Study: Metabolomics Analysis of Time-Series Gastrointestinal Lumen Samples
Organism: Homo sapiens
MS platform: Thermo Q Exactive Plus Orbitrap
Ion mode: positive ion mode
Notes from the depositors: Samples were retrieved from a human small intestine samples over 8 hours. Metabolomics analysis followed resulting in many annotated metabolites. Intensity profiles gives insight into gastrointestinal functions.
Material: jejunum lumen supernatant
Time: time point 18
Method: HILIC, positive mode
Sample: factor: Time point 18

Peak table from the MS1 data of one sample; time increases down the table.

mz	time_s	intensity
117.1389	486	1.0e6
214.0712	486	1.9e5
214.0311	487	5.3e5
214.1443	487	4.0e5
372.1875	487	2.5e5
260.1612	487	2.5e5
103.1313	487	1.8e5
307.1009	487	3.9e5
276.1564	487	3.2e5
185.1847	487	2.2e5
581.2076	488	1.1e6
603.1897	488	2.8e5
320.1826	489	4.3e5
265.1224	490	4.1e5
219.1345	490	4.0e5
405.2354	490	2.3e5
115.1233	490	1.8e6
100.1123	490	8.4e5
494.8129	490	2.1e5
159.1496	490	2.0e5
118.0866	491	2.2e6
145.1704	491	1.3e6
256.0912	491	3.1e5
719.8750	491	2.9e5
260.1520	491	2.3e5
234.1093	491	6.0e5
94.0796	491	5.5e5
176.0412	491	4.0e5
179.0599	491	2.2e5
102.1281	492	1.9e6
285.1290	492	1.1e6
288.1479	492	1.1e6
139.0673	492	9.6e5
214.0349	492	5.8e5
291.1666	492	3.7e5
136.0485	492	1.6e6
269.1847	492	1.4e6
133.0742	492	7.3e5
138.0442	492	5.3e5
136.0931	492	4.6e5
